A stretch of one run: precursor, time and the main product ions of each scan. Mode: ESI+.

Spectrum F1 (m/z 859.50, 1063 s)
(455.311,100);
(441.298,89);
(442.302,29);
(456.317,29);
(442.293,18);
(419.313,9);
(433.336,7);
(457.318,7);
(433.326,6);
(441.336,5);
(441.266,5);
(434.346,4);
(454.902,3);
(117.090,3);
(127.149,3);
(149.022,3);
(420.321,3);
(443.298,3)

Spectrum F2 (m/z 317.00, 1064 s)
(98.985,100);
(75.026,38);
(149.023,23);
(59.030,15);
(59.032,14);
(163.038,12);
(75.030,11);
(174.993,8);
(73.046,7);
(163.042,7);
(176.991,7);
(73.048,6);
(149.029,5);
(174.997,5);
(215.026,5);
(76.025,4);
(176.988,4);
(59.034,4)

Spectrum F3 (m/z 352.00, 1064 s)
(59.031,100);
(73.047,54);
(99.062,34);
(75.026,18);
(311.310,17);
(311.314,15);
(311.307,14);
(87.061,13);
(127.093,12);
(85.046,8);
(57.069,8);
(312.314,6);
(83.084,6);
(69.070,5);
(71.085,5);
(85.101,5);
(311.327,5);
(111.116,5)

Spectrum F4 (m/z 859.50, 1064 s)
(441.296,100);
(455.309,67);
(456.315,30);
(442.300,22);
(469.326,7);
(443.307,6);
(457.318,6);
(441.259,5);
(433.336,4);
(443.300,4);
(455.274,4);
(441.399,3);
(419.311,3);
(855.589,3);
(71.086,2);
(834.764,2);
(837.258,2);
(847.564,2)

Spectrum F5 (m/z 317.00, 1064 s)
(98.984,100);
(75.026,87);
(149.024,29);
(98.989,22);
(59.033,21);
(75.030,21);
(59.031,20);
(163.037,17);
(149.021,15);
(174.993,15);
(163.039,12);
(73.046,11);
(57.069,10);
(149.018,9);
(163.043,9);
(57.071,6);
(174.998,6);
(81.071,6)

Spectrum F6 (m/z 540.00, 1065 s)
(248.949,100);
(248.944,47);
(204.960,38);
(266.961,35);
(266.957,35);
(393.099,23);
(519.246,20);
(533.256,18);
(248.960,18);
(347.095,18);
(71.085,16);
(85.103,16);
(249.950,16);
(519.242,15);
(133.086,14);
(238.917,14);
(259.100,14);
(327.203,14)

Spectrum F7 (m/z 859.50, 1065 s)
(455.312,100);
(441.299,82);
(456.318,58);
(442.305,22);
(469.329,11);
(149.022,10);
(457.315,10);
(419.316,9);
(433.326,8);
(275.168,7);
(434.332,7);
(443.307,7);
(275.161,5);
(470.333,5);
(441.266,5);
(127.148,4);
(823.091,4);
(456.041,3)

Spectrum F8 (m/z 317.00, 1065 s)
(98.984,100);
(75.026,74);
(149.023,19);
(174.991,14);
(59.032,13);
(163.039,9);
(57.069,9);
(174.995,5);
(73.046,5);
(99.062,4);
(73.048,4);
(152.063,4);
(176.985,4);
(215.026,4);
(215.027,4);
(149.032,4);
(174.998,3);
(55.057,3)

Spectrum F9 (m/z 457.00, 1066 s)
(455.312,100);
(441.297,66);
(442.300,25);
(149.022,21);
(71.085,14);
(85.100,14);
(57.069,11);
(315.156,8);
(329.176,5);
(443.301,5);
(150.026,4);
(57.074,3);
(141.165,2);
(171.005,2);
(455.340,2)

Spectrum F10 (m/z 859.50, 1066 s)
(455.309,100);
(441.297,87);
(455.318,77);
(441.305,44);
(456.314,34);
(455.325,33);
(456.320,25);
(455.299,25);
(455.331,17);
(441.286,17);
(442.300,16);
(456.307,15);
(455.294,15);
(442.294,15);
(455.336,15);
(442.307,14);
(456.331,13);
(455.344,10)

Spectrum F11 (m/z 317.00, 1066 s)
(98.984,100);
(75.026,73);
(149.023,30);
(59.031,22);
(174.991,13);
(73.047,10);
(76.025,8);
(163.039,7);
(174.989,6);
(57.070,6);
(163.043,5);
(100.988,5);
(59.034,5);
(76.030,4);
(71.086,4);
(153.067,4);
(176.962,4);
(176.988,4)

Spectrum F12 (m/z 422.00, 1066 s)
(149.022,100);
(71.085,68);
(57.069,39);
(85.102,37);
(150.025,8);
(150.027,8);
(57.073,7);
(127.147,7);
(72.089,4);
(86.103,4);
(99.116,3);
(99.118,3);
(141.163,3);
(141.166,2);
(58.073,1);
(275.165,1);
(133.085,1);
(150.034,1)

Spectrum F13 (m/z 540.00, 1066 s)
(248.948,100);
(248.944,72);
(266.957,41);
(533.253,39);
(204.956,35);
(393.101,29);
(519.234,29);
(393.097,27);
(533.262,25);
(266.960,24);
(57.069,22);
(133.085,22);
(266.954,20);
(204.962,20);
(534.253,20);
(534.260,18);
(71.085,18);
(407.117,17)

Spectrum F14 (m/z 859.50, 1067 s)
(455.313,100);
(441.298,55);
(442.297,18);
(456.317,16);
(433.330,9);
(447.342,8);
(419.322,6);
(469.328,6);
(442.321,5);
(457.316,5);
(275.167,5);
(470.330,5);
(455.263,3);
(71.085,3);
(141.166,3);
(149.022,3);
(434.337,3);
(443.298,3)

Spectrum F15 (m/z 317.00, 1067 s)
(98.984,100);
(75.025,44);
(75.027,39);
(149.023,19);
(98.989,17);
(59.031,15);
(57.070,10);
(174.992,10);
(73.048,9);
(163.040,7);
(149.027,7);
(73.046,6);
(174.989,6);
(69.070,3);
(69.072,3);
(71.085,3);
(176.992,3);
(174.998,3)

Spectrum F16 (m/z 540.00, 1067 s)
(248.946,100);
(248.951,64);
(248.954,39);
(266.959,37);
(266.963,25);
(533.261,22);
(393.100,22);
(266.954,20);
(393.092,20);
(204.960,19);
(204.963,19);
(393.096,17);
(533.252,17);
(534.254,17);
(133.087,17);
(248.959,15);
(266.966,15);
(407.116,15)

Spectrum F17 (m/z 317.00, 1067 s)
(98.984,100);
(75.026,100);
(59.030,20);
(149.024,19);
(59.032,17);
(73.047,12);
(174.994,11);
(174.992,9);
(76.027,6);
(215.024,6);
(176.990,6);
(76.024,5);
(163.039,5);
(55.054,5);
(57.069,5);
(89.043,5);
(127.093,5);
(152.062,5)

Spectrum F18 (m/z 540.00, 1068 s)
(248.947,100);
(204.957,55);
(266.959,32);
(393.097,32);
(533.261,30);
(71.085,27);
(533.251,25);
(133.084,24);
(533.256,23);
(266.954,22);
(248.958,21);
(533.240,18);
(393.106,17);
(266.964,17);
(393.093,17);
(133.087,17);
(238.917,17);
(249.953,17)

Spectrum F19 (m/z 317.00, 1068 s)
(75.026,100);
(98.984,98);
(59.031,23);
(149.023,22);
(98.989,17);
(174.991,14);
(163.039,12);
(73.048,8);
(99.063,8);
(71.085,7);
(89.042,7);
(73.046,7);
(76.026,6);
(163.037,6);
(57.069,6);
(215.023,5);
(59.035,5);
(149.031,5)

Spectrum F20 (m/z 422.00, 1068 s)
(149.023,100);
(71.085,36);
(57.069,22);
(85.102,20);
(150.026,9);
(127.148,4);
(127.146,2);
(141.162,2);
(99.117,2);
(72.088,2);
(86.103,2);
(121.028,1);
(98.985,1);
(99.115,1);
(127.153,1);
(72.091,1);
(151.029,1)

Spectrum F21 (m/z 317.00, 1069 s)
(98.984,100);
(75.026,63);
(59.031,21);
(149.022,13);
(174.992,10);
(73.046,10);
(59.033,9);
(73.049,9);
(75.031,8);
(215.026,6);
(76.025,6);
(176.991,6);
(149.028,5);
(71.086,5);
(99.063,4);
(57.069,4);
(153.069,4);
(76.029,4)

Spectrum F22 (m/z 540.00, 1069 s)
(248.946,100);
(248.949,67);
(533.259,40);
(266.959,40);
(248.955,39);
(266.954,27);
(204.957,26);
(238.918,23);
(533.254,21);
(393.102,21);
(393.093,21);
(407.111,21);
(407.119,21);
(248.941,19);
(393.098,18);
(71.085,16);
(71.087,16);
(393.108,16)

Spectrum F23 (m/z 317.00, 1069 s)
(98.984,100);
(75.027,81);
(59.031,24);
(149.022,21);
(149.026,14);
(174.992,13);
(99.063,11);
(174.994,9);
(149.028,8);
(73.045,8);
(57.069,7);
(215.026,6);
(163.038,6);
(73.048,5);
(76.027,5);
(57.071,4);
(69.069,4);
(81.069,4)

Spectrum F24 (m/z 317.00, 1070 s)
(75.026,100);
(98.985,92);
(149.023,35);
(59.031,29);
(75.029,23);
(73.046,18);
(73.048,12);
(163.040,11);
(174.990,10);
(77.022,8);
(57.070,8);
(99.060,7);
(76.026,6);
(174.995,6);
(174.993,6);
(71.085,6);
(176.987,6);
(99.063,6)

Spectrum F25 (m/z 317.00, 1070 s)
(98.983,100);
(75.026,54);
(149.023,21);
(59.031,17);
(98.990,15);
(174.990,10);
(59.032,9);
(163.039,9);
(174.992,8);
(73.047,7);
(176.989,5);
(57.069,5);
(69.070,4);
(174.999,3);
(71.085,3);
(77.039,2);
(87.060,2);
(95.085,2)

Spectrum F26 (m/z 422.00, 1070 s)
(149.022,100);
(71.085,44);
(85.101,36);
(57.069,28);
(149.029,20);
(71.088,19);
(127.148,7);
(150.025,6);
(150.027,6);
(85.105,5);
(150.030,5);
(141.163,5);
(149.043,4);
(86.104,3);
(99.117,3);
(72.089,3);
(98.984,3);
(127.152,2)

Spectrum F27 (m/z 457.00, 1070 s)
(455.310,100);
(441.293,54);
(149.023,38);
(71.085,25);
(85.101,25);
(57.069,25);
(442.299,13);
(99.118,7);
(329.171,5);
(455.339,5);
(315.153,5);
(141.162,4);
(341.013,4);
(85.108,3)

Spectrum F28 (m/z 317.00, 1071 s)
(98.984,100);
(75.026,75);
(149.024,16);
(174.992,16);
(59.031,15);
(59.033,13);
(174.996,9);
(73.046,7);
(149.028,6);
(163.041,6);
(176.991,5);
(163.038,5);
(77.022,4);
(89.041,4);
(176.988,4);
(71.086,4);
(76.027,4);
(76.031,4)

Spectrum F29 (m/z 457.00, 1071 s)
(455.312,100);
(149.023,48);
(441.294,47);
(71.085,43);
(85.102,32);
(57.069,29);
(442.300,15);
(329.176,6);
(315.154,6);
(141.166,5);
(150.026,5);
(171.005,5);
(99.116,4);
(73.046,3);
(167.034,3);
(443.331,3);
(86.105,3)

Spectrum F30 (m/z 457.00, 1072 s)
(455.311,100);
(441.298,43);
(149.022,26);
(85.101,26);
(71.085,25);
(57.069,23);
(442.298,13);
(99.116,6);
(455.339,6);
(329.179,6);
(315.155,5);
(141.165,4);
(443.333,4);
(150.027,4);
(443.303,3);
(57.074,3)

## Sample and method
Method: in-house method, reversed-phase LC-HRMS
Run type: blank
Tags: Network
